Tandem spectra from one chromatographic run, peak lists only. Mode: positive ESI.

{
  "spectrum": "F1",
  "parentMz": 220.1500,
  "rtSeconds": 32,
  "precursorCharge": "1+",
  "ions": [[80.0264, 22], [85.0650, 5], [120.0576, 87], [123.1169, 7], [164.0842, 5], [220.1468, 100]]
}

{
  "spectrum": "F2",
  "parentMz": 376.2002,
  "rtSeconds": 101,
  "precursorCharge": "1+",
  "ions": [[81.0699, 5], [83.0508, 2], [84.0807, 3], [96.0823, 2], [102.0915, 100], [117.0911, 6], [120.9953, 4], [123.1168, 16], [139.0060, 21], [192.2284, 2], [197.0480, 5], [331.1413, 6]]
}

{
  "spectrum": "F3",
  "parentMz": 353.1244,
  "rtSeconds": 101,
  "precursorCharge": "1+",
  "ions": [[103.0455, 3], [197.1149, 12], [215.1259, 10], [230.1400, 9], [255.1567, 28], [353.1248, 100]]
}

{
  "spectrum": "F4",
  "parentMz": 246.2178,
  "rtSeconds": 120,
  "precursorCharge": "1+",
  "ions": [[86.0967, 11], [87.0998, 4], [156.1383, 51], [184.1334, 100], [201.1593, 2]]
}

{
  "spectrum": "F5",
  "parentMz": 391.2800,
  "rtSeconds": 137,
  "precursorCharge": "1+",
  "ions": [[149.0235, 100], [166.0495, 5], [167.0341, 13], [194.0449, 4]]
}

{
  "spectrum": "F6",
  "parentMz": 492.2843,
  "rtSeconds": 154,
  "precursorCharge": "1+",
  "ions": [[99.0803, 3], [115.0751, 6], [117.0910, 53], [120.9956, 22], [130.1170, 3], [139.0060, 100], [157.0169, 5], [175.1333, 18], [195.9261, 3], [197.0480, 54], [202.1071, 3], [215.0581, 12], [255.0894, 13], [257.2820, 3], [313.1322, 14], [447.2289, 6], [447.3489, 6], [449.2077, 3]]
}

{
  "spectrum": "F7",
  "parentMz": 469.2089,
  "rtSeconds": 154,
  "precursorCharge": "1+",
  "ions": [[139.0728, 2], [197.1150, 7], [215.1258, 3], [255.1570, 22], [273.1674, 5], [295.1876, 2], [313.1982, 21], [329.1931, 2], [331.2086, 26], [353.1241, 6], [371.2411, 38], [393.1561, 9], [411.1671, 2], [451.1948, 2], [469.2083, 100]]
}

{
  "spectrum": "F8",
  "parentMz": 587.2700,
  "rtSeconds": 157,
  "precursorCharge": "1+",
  "ions": [[83.0492, 4], [233.0607, 1], [275.1103, 1], [315.1761, 1], [333.1891, 1], [355.2114, 1], [373.2196, 11], [391.2304, 4], [413.2503, 4], [431.2621, 21], [449.2736, 18], [453.1712, 1], [471.2939, 3], [489.3035, 39], [511.2208, 5], [532.0808, 1], [569.2576, 1], [587.2714, 100]]
}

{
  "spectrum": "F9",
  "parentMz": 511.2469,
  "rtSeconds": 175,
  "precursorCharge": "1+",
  "ions": [[77.8952, 2], [82.9947, 3], [89.0597, 5], [102.0912, 22], [122.1063, 3], [133.0860, 6], [349.1531, 4], [407.1941, 5], [413.2800, 4], [431.2906, 100], [465.2367, 43], [511.2509, 5]]
}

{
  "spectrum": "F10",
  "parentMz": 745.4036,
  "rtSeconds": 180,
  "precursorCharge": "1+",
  "ions": [[114.9523, 3], [213.1102, 4], [227.1256, 18], [271.1505, 6], [285.1666, 3], [287.1474, 5], [321.1332, 3], [329.1923, 6], [331.1706, 6], [359.2084, 3], [373.2169, 4], [389.2159, 41], [431.2628, 4], [447.2559, 38], [496.2285, 6], [497.2376, 16], [580.5915, 3], [745.4019, 100]]
}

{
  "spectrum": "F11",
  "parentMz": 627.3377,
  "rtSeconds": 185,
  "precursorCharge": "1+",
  "ions": [[76.9005, 2], [139.0727, 3], [155.0683, 3], [197.1148, 4], [213.1102, 8], [255.1562, 5], [271.1512, 36], [273.1677, 2], [315.1802, 3], [321.1350, 5], [329.1935, 44], [360.3608, 3], [378.1690, 4], [379.1764, 12], [624.8153, 3], [627.3414, 100]]
}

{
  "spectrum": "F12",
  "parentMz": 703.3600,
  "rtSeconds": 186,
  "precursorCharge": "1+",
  "ions": [[83.0492, 3], [87.9477, 2], [265.1375, 2], [373.2213, 3], [413.2488, 4], [431.2628, 12], [471.2947, 3], [489.3029, 19], [507.3188, 2], [511.2214, 2], [547.3477, 21], [565.3601, 15], [569.2628, 3], [605.3875, 29], [627.2993, 2], [703.3546, 100]]
}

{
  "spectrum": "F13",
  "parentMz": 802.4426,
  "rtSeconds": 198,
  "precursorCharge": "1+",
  "ions": [[83.0493, 11], [84.0809, 6], [102.0915, 12], [340.2254, 40], [342.3824, 7], [386.2321, 10], [435.2023, 8], [436.2176, 7], [666.7734, 6], [697.7442, 7], [802.4403, 100]]
}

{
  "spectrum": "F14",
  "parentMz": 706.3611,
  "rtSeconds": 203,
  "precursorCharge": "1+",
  "ions": [[104.0755, 2], [139.0731, 9], [155.0681, 14], [156.8740, 2], [197.1150, 11], [213.1103, 29], [247.8293, 2], [255.1571, 11], [257.1371, 7], [271.1516, 62], [320.1251, 16], [321.1344, 26], [442.1951, 2], [461.0340, 2], [502.6696, 2], [523.2753, 2], [706.3594, 100]]
}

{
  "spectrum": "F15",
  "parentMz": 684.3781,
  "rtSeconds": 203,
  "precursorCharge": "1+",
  "ions": [[77.0557, 2], [84.0810, 5], [102.0915, 20], [141.8994, 3], [195.7755, 3], [253.7139, 3], [340.2276, 29], [356.2223, 3], [370.2417, 4], [386.2341, 13], [434.2354, 4], [435.2065, 19], [436.2155, 7], [684.3785, 100]]
}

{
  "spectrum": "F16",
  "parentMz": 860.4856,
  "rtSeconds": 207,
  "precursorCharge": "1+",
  "ions": [[83.0494, 26], [84.0809, 6], [102.0915, 35], [105.0368, 5], [162.9499, 5], [223.0575, 5], [340.2284, 35], [386.2335, 25], [414.0356, 5], [432.2183, 8], [434.2374, 26], [435.2078, 19], [436.2152, 19], [483.9580, 6], [490.0544, 5], [805.8466, 6], [860.4829, 100]]
}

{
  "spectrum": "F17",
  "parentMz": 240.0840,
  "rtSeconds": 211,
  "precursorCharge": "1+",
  "ions": [[87.0442, 66], [158.0812, 31], [172.0970, 100], [240.0837, 17]]
}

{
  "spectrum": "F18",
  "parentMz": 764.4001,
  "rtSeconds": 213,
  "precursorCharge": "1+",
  "ions": [[83.0492, 7], [175.0881, 4], [197.1174, 4], [212.8838, 4], [255.1571, 7], [271.1519, 41], [273.1658, 5], [329.1927, 61], [329.2271, 5], [378.1713, 7], [379.1767, 21], [398.3367, 4], [764.4024, 100]]
}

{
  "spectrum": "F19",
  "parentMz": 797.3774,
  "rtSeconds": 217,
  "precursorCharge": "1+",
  "ions": [[98.8540, 4], [105.0736, 4], [169.0836, 31], [315.1774, 15], [331.1718, 42], [373.2172, 6], [389.2152, 56], [438.1912, 9], [439.1960, 24], [459.8363, 4], [786.9637, 5], [797.3757, 100]]
}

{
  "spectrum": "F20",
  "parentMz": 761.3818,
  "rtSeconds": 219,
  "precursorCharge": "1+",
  "ions": [[79.9370, 2], [83.0491, 2], [184.0737, 7], [227.1261, 14], [331.1698, 3], [373.2233, 2], [380.1330, 2], [389.2163, 15], [431.2617, 2], [447.2575, 4], [761.3783, 100]]
}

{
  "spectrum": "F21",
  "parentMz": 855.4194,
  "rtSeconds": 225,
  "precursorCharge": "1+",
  "ions": [[97.0260, 3], [169.0840, 5], [227.1255, 47], [285.1664, 4], [331.1734, 5], [373.2216, 12], [389.2144, 59], [391.2320, 9], [431.2625, 10], [433.2411, 8], [447.2569, 82], [479.2268, 3], [496.2296, 17], [497.2390, 33], [543.9620, 2], [742.1509, 2], [807.7074, 3], [855.4194, 100]]
}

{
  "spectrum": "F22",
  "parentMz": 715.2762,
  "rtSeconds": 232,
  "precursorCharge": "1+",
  "ions": [[77.0262, 1], [117.0911, 2], [135.0803, 22], [153.8290, 2], [181.0525, 3], [191.1063, 3], [209.1175, 22], [327.1587, 2], [465.1946, 11], [470.5252, 2], [700.5456, 2], [715.2812, 100]]
}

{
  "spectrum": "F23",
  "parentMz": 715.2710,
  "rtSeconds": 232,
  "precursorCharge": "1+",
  "ions": [[78.0579, 6], [89.0050, 6], [115.0752, 7], [117.0911, 13], [135.0805, 100], [173.0966, 7], [177.0298, 7], [181.0536, 7], [209.1176, 83], [292.2008, 6], [341.9853, 7], [435.3583, 7], [465.1930, 66], [541.2419, 8], [559.5585, 8], [577.3549, 7]]
}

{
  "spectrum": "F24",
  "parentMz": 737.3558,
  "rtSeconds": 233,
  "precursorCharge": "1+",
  "ions": [[97.0262, 10], [120.0163, 2], [127.0756, 2], [139.0730, 2], [155.0681, 8], [255.1571, 11], [271.1516, 38], [271.1797, 3], [273.1671, 11], [313.2001, 4], [315.1778, 9], [325.1218, 2], [329.1933, 66], [365.0854, 2], [378.1691, 12], [379.1769, 22], [507.4848, 2], [737.3545, 100]]
}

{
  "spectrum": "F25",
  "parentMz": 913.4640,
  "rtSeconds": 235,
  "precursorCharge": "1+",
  "ions": [[227.1261, 35], [285.1668, 53], [287.1479, 6], [389.2130, 6], [447.2578, 66], [489.3058, 8], [505.2982, 100], [554.2734, 11], [555.2810, 32], [641.1265, 6], [913.4601, 94]]
}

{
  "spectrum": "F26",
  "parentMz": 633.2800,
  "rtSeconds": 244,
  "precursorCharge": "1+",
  "ions": [[139.9334, 2], [164.9661, 2], [283.1512, 2], [569.2476, 19], [597.2999, 8], [633.2778, 100]]
}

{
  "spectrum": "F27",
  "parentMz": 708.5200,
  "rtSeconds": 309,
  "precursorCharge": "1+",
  "ions": [[327.0770, 18], [357.2726, 4], [383.1396, 24], [387.4678, 4], [439.2038, 55], [472.4651, 4], [495.2661, 100], [527.6577, 4], [551.3289, 58], [607.3912, 55], [663.4567, 44], [692.3235, 4]]
}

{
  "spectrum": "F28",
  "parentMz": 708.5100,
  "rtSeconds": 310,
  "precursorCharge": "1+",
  "ions": [[100.9809, 4], [142.1270, 4], [236.8629, 4], [281.3123, 4], [324.0655, 4], [327.0786, 5], [381.2443, 3], [383.1419, 30], [439.2041, 54], [466.9001, 4], [495.1981, 5], [495.2664, 100], [551.3279, 59], [575.6392, 4], [579.5246, 4], [607.3899, 56], [663.4507, 39], [678.9862, 4]]
}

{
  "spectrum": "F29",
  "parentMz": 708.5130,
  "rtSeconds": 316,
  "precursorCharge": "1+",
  "ions": [[327.0783, 12], [360.1605, 2], [366.1425, 3], [383.1410, 35], [439.2032, 57], [495.2657, 100], [551.3284, 59], [579.5269, 7], [607.3912, 63], [663.4553, 43]]
}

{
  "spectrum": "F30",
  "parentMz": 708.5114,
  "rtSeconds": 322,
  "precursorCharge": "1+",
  "ions": [[184.0733, 13], [327.0773, 12], [383.1409, 27], [439.2035, 50], [495.2657, 100], [551.3285, 51], [607.3916, 58], [663.4534, 40]]
}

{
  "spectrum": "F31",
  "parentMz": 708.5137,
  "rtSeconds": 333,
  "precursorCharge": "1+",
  "ions": [[184.0737, 4], [327.0773, 14], [383.1408, 30], [439.2035, 57], [495.2659, 100], [551.3284, 59], [579.5239, 3], [607.3918, 68], [663.4543, 46]]
}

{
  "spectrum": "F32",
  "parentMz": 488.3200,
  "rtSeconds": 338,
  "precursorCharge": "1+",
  "ions": [[91.0543, 5], [93.0699, 5], [121.0647, 6], [137.0598, 28], [147.0441, 5], [165.0548, 28], [183.0653, 100], [201.0760, 5], [225.0759, 6], [239.1280, 8], [243.0858, 6], [257.1382, 4], [299.1479, 3]]
}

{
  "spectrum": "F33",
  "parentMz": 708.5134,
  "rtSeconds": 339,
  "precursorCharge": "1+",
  "ions": [[215.9993, 2], [327.0775, 5], [383.1415, 29], [439.2036, 64], [495.2661, 100], [551.3284, 73], [579.5247, 5], [596.4728, 3], [607.3918, 75], [663.4546, 53]]
}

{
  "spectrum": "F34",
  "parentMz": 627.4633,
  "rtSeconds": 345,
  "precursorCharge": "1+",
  "ions": [[174.1279, 4], [188.1442, 3], [216.1390, 15], [217.1217, 4], [218.1547, 8], [234.1487, 12], [244.1097, 2], [244.1329, 22], [262.1441, 22], [272.1270, 7], [280.1531, 14], [283.2627, 7], [284.2649, 12], [290.1389, 16], [308.1488, 100], [326.1598, 10], [463.3036, 8], [522.3987, 17]]
}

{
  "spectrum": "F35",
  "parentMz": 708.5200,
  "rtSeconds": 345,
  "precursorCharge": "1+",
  "ions": [[164.9245, 5], [303.2073, 8], [315.2058, 6], [317.2227, 29], [327.0794, 6], [345.2172, 23], [361.2139, 6], [383.1421, 27], [389.2081, 42], [439.2027, 40], [495.2657, 100], [551.3276, 57], [573.1611, 5], [579.5255, 22], [607.3915, 60], [663.4517, 38]]
}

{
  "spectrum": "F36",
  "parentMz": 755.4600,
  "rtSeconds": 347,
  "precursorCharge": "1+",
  "ions": [[87.9548, 1], [94.9350, 1], [102.9993, 1], [124.9375, 5], [135.9730, 1], [156.9637, 20], [159.1550, 1], [196.9955, 5], [325.2108, 27], [453.2376, 15], [475.2194, 27], [755.4608, 100]]
}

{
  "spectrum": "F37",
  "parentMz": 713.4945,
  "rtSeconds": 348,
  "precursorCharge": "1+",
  "ions": [[131.0494, 3], [242.1539, 27], [243.1381, 16], [260.1653, 17], [261.1482, 7], [270.1486, 22], [274.1421, 3], [288.1591, 51], [289.1440, 4], [292.1541, 13], [298.1422, 4], [306.1698, 27], [316.1549, 24], [334.1648, 100], [352.1760, 94], [390.2289, 4], [408.2382, 39], [464.3007, 11]]
}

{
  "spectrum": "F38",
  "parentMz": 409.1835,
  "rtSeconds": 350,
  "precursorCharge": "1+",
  "ions": [[89.0419, 2], [95.0855, 2], [116.0529, 71], [172.1155, 100], [204.0877, 22], [297.1667, 5], [391.3581, 4]]
}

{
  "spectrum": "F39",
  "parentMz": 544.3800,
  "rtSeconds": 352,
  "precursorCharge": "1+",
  "ions": [[121.0646, 3], [131.8504, 3], [137.0598, 32], [165.0548, 30], [183.0652, 100], [201.0750, 3], [225.0758, 11], [225.1130, 4], [243.0853, 20], [295.1900, 4], [492.9354, 3]]
}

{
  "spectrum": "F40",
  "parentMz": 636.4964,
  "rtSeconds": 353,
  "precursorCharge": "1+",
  "ions": [[87.0440, 7], [176.1437, 6], [189.1150, 2], [205.1703, 14], [216.1748, 5], [219.1492, 9], [231.1856, 2], [244.1699, 10], [251.1391, 2], [261.1962, 4], [262.1799, 22], [271.1806, 8], [289.1906, 62], [290.1740, 10], [307.2007, 2], [317.1859, 73], [335.1965, 100]]
}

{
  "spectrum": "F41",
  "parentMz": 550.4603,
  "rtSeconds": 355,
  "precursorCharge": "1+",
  "ions": [[86.9861, 9], [165.0945, 8], [219.1859, 100], [235.1806, 12], [236.1637, 15], [263.1745, 73], [270.8326, 9], [291.1701, 54], [309.1803, 20], [327.8832, 8]]
}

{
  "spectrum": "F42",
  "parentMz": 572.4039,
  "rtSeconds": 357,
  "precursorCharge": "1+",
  "ions": [[149.0601, 33], [177.0546, 9], [179.0339, 30], [193.0499, 7], [193.0859, 4], [202.1235, 5], [211.0614, 4], [221.0446, 100], [239.0553, 53], [248.1290, 9], [253.1064, 7], [292.2638, 4], [295.1175, 33], [351.1807, 8], [369.1909, 9], [400.2451, 6], [460.2642, 6], [512.3732, 8]]
}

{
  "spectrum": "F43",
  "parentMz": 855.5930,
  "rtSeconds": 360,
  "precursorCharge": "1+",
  "ions": [[163.2117, 4], [268.1703, 11], [286.1801, 5], [287.1642, 4], [296.1641, 13], [305.1752, 4], [314.1744, 45], [332.1862, 36], [333.1709, 4], [342.1698, 15], [360.1810, 40], [378.1909, 100], [396.2024, 5], [420.2007, 4], [434.2514, 12], [452.2627, 12], [494.2742, 5], [662.7776, 3]]
}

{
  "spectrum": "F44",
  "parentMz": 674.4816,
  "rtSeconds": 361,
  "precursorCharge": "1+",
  "ions": [[165.0913, 7], [175.0756, 5], [193.0860, 33], [211.0973, 10], [221.0811, 26], [239.0915, 100], [257.1021, 49], [294.1335, 6], [295.1537, 2], [313.1641, 15], [335.2187, 6], [369.2270, 4], [391.2803, 2], [421.2538, 4]]
}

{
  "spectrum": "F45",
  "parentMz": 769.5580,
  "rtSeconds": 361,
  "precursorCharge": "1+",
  "ions": [[214.1591, 4], [215.1435, 3], [226.1237, 4], [242.1541, 21], [243.1377, 12], [260.1646, 24], [261.1483, 7], [270.1486, 21], [288.1591, 43], [298.1431, 5], [306.1693, 34], [316.1544, 23], [334.1646, 100], [352.1758, 86], [362.2326, 4], [390.2311, 5], [408.2385, 34], [464.2990, 4]]
}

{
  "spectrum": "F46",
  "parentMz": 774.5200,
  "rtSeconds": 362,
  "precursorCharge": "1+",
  "ions": [[184.0743, 3], [233.1170, 3], [242.1538, 5], [260.1641, 6], [270.1488, 9], [288.1585, 10], [297.1320, 5], [311.1104, 3], [316.1531, 3], [334.1638, 10], [352.1760, 6], [372.8521, 3], [459.6982, 3], [542.3450, 5], [654.4776, 4], [683.7184, 3], [714.4918, 15], [774.5143, 100]]
}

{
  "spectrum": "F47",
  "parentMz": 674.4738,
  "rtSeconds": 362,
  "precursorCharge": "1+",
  "ions": [[135.8840, 2], [149.0960, 3], [193.0852, 8], [211.0967, 17], [221.0810, 10], [239.0917, 100], [250.1436, 3], [257.1016, 9], [293.1711, 11], [294.1334, 11], [313.1623, 5], [319.9665, 2], [335.2193, 8], [381.7688, 2], [391.2823, 2], [421.2571, 5], [477.3195, 5], [674.4637, 30]]
}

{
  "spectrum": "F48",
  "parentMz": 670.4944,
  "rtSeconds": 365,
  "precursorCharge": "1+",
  "ions": [[164.0706, 27], [182.0814, 48], [208.1329, 40], [210.0763, 61], [228.0870, 28], [238.1438, 23], [250.1438, 100], [251.1469, 56], [284.1488, 47], [294.1342, 34], [320.2955, 22], [326.1571, 25], [368.2087, 23], [396.2757, 44], [452.3367, 21], [456.2961, 40], [480.3319, 30], [610.4683, 70]]
}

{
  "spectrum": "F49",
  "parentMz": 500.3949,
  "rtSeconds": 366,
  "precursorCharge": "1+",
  "ions": [[125.0233, 23], [167.0341, 100], [185.0443, 13], [241.1068, 10], [259.1177, 6]]
}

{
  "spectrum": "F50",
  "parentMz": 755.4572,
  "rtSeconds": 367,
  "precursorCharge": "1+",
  "ions": [[124.9377, 5], [156.9641, 9], [217.2520, 4], [266.8723, 4], [299.0207, 4], [325.2108, 20], [404.6987, 4], [453.2381, 17], [475.2194, 22], [544.3453, 4], [755.4603, 100]]
}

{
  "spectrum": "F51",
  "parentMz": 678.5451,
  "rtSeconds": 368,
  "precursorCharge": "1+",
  "ions": [[109.9130, 4], [147.1168, 5], [201.8396, 4], [242.0714, 4], [244.1711, 4], [245.1662, 7], [271.1797, 9], [273.1958, 71], [317.1865, 29], [327.1871, 4], [345.1810, 100], [363.1909, 22], [375.2639, 5], [410.8061, 4], [431.2037, 5]]
}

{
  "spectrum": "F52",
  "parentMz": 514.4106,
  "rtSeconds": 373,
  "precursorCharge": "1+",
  "ions": [[80.9167, 2], [81.0701, 3], [109.0647, 35], [153.0554, 4], [181.0496, 100], [199.0603, 28], [255.1228, 15], [373.8221, 3], [458.4528, 3], [514.4170, 46]]
}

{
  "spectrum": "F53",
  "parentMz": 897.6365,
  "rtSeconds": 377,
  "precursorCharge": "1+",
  "ions": [[179.1543, 6], [225.1136, 7], [272.1721, 7], [296.1641, 15], [305.7762, 6], [314.1747, 24], [324.1569, 10], [332.1846, 9], [338.8541, 7], [342.1704, 26], [360.1806, 10], [370.1647, 10], [388.1764, 38], [406.1853, 100], [462.2448, 11], [607.4387, 8], [866.4856, 7]]
}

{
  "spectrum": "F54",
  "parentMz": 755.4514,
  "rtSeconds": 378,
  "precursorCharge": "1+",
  "ions": [[101.8636, 3], [120.8737, 4], [124.9375, 5], [156.9640, 26], [196.9954, 6], [325.2125, 25], [432.3472, 5], [453.2420, 6], [475.2180, 21], [576.2899, 4], [755.4603, 100]]
}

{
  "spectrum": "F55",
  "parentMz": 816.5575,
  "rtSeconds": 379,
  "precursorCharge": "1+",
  "ions": [[94.1246, 3], [96.0555, 4], [178.0023, 4], [219.1024, 16], [237.1124, 25], [247.0976, 6], [265.1069, 23], [283.1171, 100], [293.1714, 19], [316.1530, 4], [383.0877, 3], [403.9991, 4], [508.9189, 4], [635.2730, 4], [636.6025, 5], [749.4740, 4], [756.5350, 8], [816.5598, 74]]
}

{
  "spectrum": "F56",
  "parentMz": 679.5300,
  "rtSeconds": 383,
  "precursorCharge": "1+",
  "ions": [[205.1332, 17], [233.1286, 24], [251.1392, 21], [279.1339, 71], [279.2053, 7], [297.1441, 11], [325.2130, 5], [335.1962, 47], [335.2669, 4], [353.2076, 38], [391.2590, 100], [409.2695, 28], [437.3363, 6], [465.3326, 88], [483.3441, 14], [521.3964, 41], [595.4667, 18], [679.5289, 27]]
}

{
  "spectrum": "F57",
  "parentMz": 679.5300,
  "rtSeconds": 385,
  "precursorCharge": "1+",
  "ions": [[205.1329, 6], [279.1333, 29], [297.1458, 10], [325.2117, 7], [335.1960, 100], [335.2689, 7], [353.2096, 36], [391.2606, 24], [437.1876, 10], [439.2051, 8], [465.3317, 60], [493.2472, 35], [495.2666, 7], [521.3907, 6], [549.3112, 49], [605.3738, 28], [661.4373, 33], [679.5233, 18]]
}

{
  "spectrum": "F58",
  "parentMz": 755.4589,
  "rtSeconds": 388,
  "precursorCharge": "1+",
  "ions": [[79.9301, 4], [91.8671, 4], [124.9374, 4], [145.9888, 4], [156.9638, 16], [161.8282, 4], [174.1403, 4], [196.9958, 7], [310.2818, 5], [325.2111, 16], [475.2197, 24], [755.4601, 100]]
}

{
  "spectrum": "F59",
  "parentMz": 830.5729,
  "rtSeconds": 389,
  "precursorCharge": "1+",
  "ions": [[242.1537, 15], [260.1659, 4], [262.2521, 4], [263.2395, 4], [270.1480, 4], [280.2622, 6], [288.1591, 7], [297.1319, 6], [306.1697, 4], [308.7463, 3], [334.1642, 14], [486.2852, 6], [569.3050, 3], [598.4187, 5], [650.6060, 5], [658.4190, 5], [770.5562, 18], [830.5762, 100]]
}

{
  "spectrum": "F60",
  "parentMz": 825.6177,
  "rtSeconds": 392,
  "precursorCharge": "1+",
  "ions": [[81.9301, 3], [107.0490, 4], [107.8749, 4], [242.1538, 19], [243.1378, 14], [260.1642, 17], [270.1499, 19], [288.1580, 28], [289.1451, 5], [306.1695, 8], [316.1548, 8], [334.1652, 100], [352.1753, 85], [368.1827, 4], [378.3034, 4], [477.3222, 4], [624.6849, 4], [790.0380, 4]]
}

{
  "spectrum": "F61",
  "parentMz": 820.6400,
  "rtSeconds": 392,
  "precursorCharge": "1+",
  "ions": [[88.0356, 5], [254.0094, 7], [288.1950, 11], [315.2077, 11], [317.2221, 30], [343.1997, 9], [361.2114, 10], [389.2077, 100], [407.2188, 9], [493.0522, 6], [544.5102, 9], [820.6293, 80]]
}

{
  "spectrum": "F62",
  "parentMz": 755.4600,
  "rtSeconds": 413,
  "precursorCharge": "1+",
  "ions": [[81.9586, 3], [156.9640, 8], [196.9945, 4], [325.2111, 23], [424.7842, 4], [453.2385, 7], [475.2231, 23], [755.4622, 100]]
}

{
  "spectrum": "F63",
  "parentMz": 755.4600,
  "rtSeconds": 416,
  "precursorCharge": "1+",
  "ions": [[156.9636, 24], [196.9939, 4], [235.9552, 4], [319.7163, 4], [325.2112, 24], [453.2393, 14], [475.2210, 28], [488.4490, 5], [733.8124, 5], [755.4611, 100]]
}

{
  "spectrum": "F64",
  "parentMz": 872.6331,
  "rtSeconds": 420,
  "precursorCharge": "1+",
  "ions": [[86.9237, 6], [146.9814, 15], [162.9451, 6], [310.6720, 7], [325.1272, 9], [362.1592, 12], [700.4675, 12], [745.4879, 8], [777.3667, 7], [804.5446, 9], [872.6238, 100]]
}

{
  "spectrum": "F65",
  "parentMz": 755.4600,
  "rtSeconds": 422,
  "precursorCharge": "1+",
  "ions": [[110.9017, 3], [124.9376, 4], [156.9639, 18], [185.9238, 4], [196.9946, 4], [325.2123, 23], [344.2713, 4], [446.1651, 4], [453.2385, 13], [467.7206, 4], [475.2185, 19], [700.2736, 4], [755.4583, 100]]
}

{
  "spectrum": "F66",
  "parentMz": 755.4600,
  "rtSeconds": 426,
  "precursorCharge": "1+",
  "ions": [[90.0146, 3], [92.0058, 3], [98.9384, 3], [136.9814, 3], [156.9638, 22], [196.9967, 3], [325.2114, 31], [400.9051, 3], [453.2403, 6], [475.2197, 20], [755.4598, 100]]
}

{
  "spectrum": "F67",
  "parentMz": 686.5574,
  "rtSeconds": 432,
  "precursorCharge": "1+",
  "ions": [[123.0808, 9], [141.0547, 10], [149.0612, 4], [151.0755, 31], [155.0698, 2], [167.0699, 9], [169.0497, 40], [169.0861, 11], [179.0702, 11], [195.0655, 34], [197.0809, 29], [223.0605, 28], [241.0708, 100], [259.0824, 10], [297.1332, 19], [315.1426, 10], [447.3493, 3]]
}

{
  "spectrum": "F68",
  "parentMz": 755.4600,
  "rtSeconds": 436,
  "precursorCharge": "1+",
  "ions": [[124.9368, 4], [156.9643, 7], [262.8860, 4], [325.2105, 18], [400.9108, 4], [453.2380, 6], [475.2209, 28], [755.4606, 100]]
}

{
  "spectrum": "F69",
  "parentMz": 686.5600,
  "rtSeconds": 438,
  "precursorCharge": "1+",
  "ions": [[105.0700, 5], [123.0804, 5], [140.0191, 2], [141.0545, 5], [149.0598, 4], [151.0754, 23], [167.0695, 3], [169.0501, 32], [169.0858, 14], [179.0708, 5], [195.0657, 30], [197.0809, 26], [200.7983, 3], [223.0614, 24], [241.0709, 100], [259.0798, 11], [297.1323, 16], [315.1433, 4]]
}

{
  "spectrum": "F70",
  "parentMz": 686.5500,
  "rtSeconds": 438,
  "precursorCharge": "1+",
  "ions": [[105.0696, 5], [123.0800, 5], [149.0596, 5], [151.0754, 19], [169.0495, 23], [169.0857, 15], [179.0689, 3], [195.0653, 26], [197.0807, 22], [223.0603, 21], [241.0708, 100], [259.0817, 5], [297.1326, 5], [315.1402, 5], [343.1589, 3], [447.3481, 5], [529.1710, 4]]
}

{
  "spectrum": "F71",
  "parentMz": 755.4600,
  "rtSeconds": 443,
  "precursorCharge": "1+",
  "ions": [[156.9642, 17], [196.9952, 4], [325.2112, 23], [420.0268, 4], [446.7100, 5], [453.2371, 7], [475.2200, 26], [755.4595, 100]]
}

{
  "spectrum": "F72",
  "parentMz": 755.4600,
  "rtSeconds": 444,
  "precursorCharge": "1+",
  "ions": [[77.8945, 4], [84.0009, 4], [156.9643, 26], [309.2959, 4], [311.1402, 5], [325.2114, 27], [372.0251, 4], [453.2355, 9], [475.2192, 22], [625.4521, 4], [681.2819, 5], [755.4594, 100]]
}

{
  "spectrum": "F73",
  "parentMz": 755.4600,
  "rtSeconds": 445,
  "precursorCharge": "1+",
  "ions": [[151.0209, 3], [156.9636, 14], [203.8115, 4], [325.2117, 20], [412.0818, 4], [451.4327, 4], [453.2397, 16], [475.2221, 31], [579.4755, 4], [755.4598, 100]]
}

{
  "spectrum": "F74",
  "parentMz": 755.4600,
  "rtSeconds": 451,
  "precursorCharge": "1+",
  "ions": [[121.8496, 5], [156.9637, 23], [160.1181, 6], [178.0664, 4], [196.9941, 5], [258.1088, 4], [325.2126, 31], [453.2384, 19], [475.2210, 26], [623.1513, 5], [654.5663, 5], [755.4597, 100]]
}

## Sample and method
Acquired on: Q-Exactive
Sample: run type: blank
Project: Corn Time Laps II
